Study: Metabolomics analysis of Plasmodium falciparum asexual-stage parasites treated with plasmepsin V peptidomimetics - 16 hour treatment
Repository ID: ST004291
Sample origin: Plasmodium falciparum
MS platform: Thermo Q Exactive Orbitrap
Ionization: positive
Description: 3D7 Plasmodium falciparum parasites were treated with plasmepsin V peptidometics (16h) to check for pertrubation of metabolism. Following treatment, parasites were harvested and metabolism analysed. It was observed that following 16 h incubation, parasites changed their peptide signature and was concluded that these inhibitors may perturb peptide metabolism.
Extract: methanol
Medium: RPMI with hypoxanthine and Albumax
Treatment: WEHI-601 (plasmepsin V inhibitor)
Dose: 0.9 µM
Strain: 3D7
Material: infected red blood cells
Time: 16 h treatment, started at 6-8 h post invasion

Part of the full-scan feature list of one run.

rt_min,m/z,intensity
16.07,708.588,3.8e4
16.07,791.544,3.4e4
16.07,572.660,3.3e4
16.07,623.624,3.3e4
16.09,227.218,4.7e4
16.09,724.575,4.5e4
16.09,424.695,4.3e4
16.09,584.675,3.7e4
16.11,822.543,8.3e4
16.11,212.074,4.7e4
16.11,886.519,4.1e4
16.12,399.144,3.2e5
16.12,412.763,8.0e4
16.12,824.533,6.2e4
16.12,722.586,5.2e4
16.12,624.618,5.2e4
16.12,588.649,4.5e4
16.14,548.697,5.9e4
16.14,447.068,3.5e4
16.14,687.607,3.5e4
16.14,568.668,3.4e4
16.14,922.496,3.2e4
16.16,788.558,8.2e4
16.16,650.634,6.0e4
16.16,787.561,4.2e4
16.17,748.607,4.9e4
16.17,719.599,4.3e4
16.17,924.490,4.0e4
16.17,587.648,3.6e4
16.17,815.697,3.5e4
16.17,755.569,3.4e4
16.17,988.472,3.4e4
16.19,486.696,3.4e4
16.22,329.004,7.1e4
16.22,700.616,4.5e4
16.22,393.311,3.9e4
16.22,768.576,3.5e4
16.24,786.566,7.2e4
16.24,652.631,4.2e4
16.24,751.590,3.8e4
16.24,352.762,3.5e4
16.25,273.037,6.5e4
16.25,688.603,4.9e4
16.25,731.608,3.3e4
16.25,701.610,3.3e4
16.27,612.676,8.3e4
16.27,316.785,6.9e4
16.27,850.546,5.9e4
16.27,309.093,4.3e4
16.27,695.641,4.3e4
16.29,750.593,6.4e4
16.29,914.538,5.0e4
16.32,614.670,6.2e4
16.32,351.250,3.8e4
16.32,782.583,3.5e4
16.32,290.145,3.4e4
16.32,813.583,3.3e4
16.32,1012.491,3.2e4
16.33,430.125,8.8e4
16.33,714.627,8.6e4
16.33,852.541,4.4e4
16.33,682.629,4.3e4
16.33,262.139,3.3e4
16.35,638.700,1.2e5
16.35,678.654,4.1e4
16.35,732.607,4.1e4
16.35,514.713,3.8e4
16.35,950.504,3.6e4
16.35,165.054,3.3e4
16.37,912.540,4.1e4
16.38,776.613,6.7e4
16.38,227.199,5.0e4
16.38,763.607,4.3e4
16.38,745.618,3.8e4
16.38,613.670,3.6e4
16.40,309.058,1.5e5
16.40,378.785,6.5e4
16.40,538.744,6.5e4
16.40,738.655,6.4e4
16.42,340.293,5.3e4
16.42,713.628,4.7e4
16.42,876.568,4.5e4
16.42,212.116,3.7e4
16.42,632.650,3.6e4
16.45,812.588,7.0e4
16.45,814.583,6.5e4
16.45,340.315,5.2e4
16.45,540.742,3.3e4
16.47,172.985,7.4e4
16.47,576.700,5.3e4
16.47,740.653,4.6e4
16.47,1014.492,4.1e4
16.47,694.642,4.0e4
16.47,212.079,4.0e4
16.48,340.190,7.8e4
16.48,392.287,5.6e4
16.48,227.138,4.7e4
16.48,212.061,4.5e4
16.48,453.237,4.1e4
16.48,212.134,3.9e4
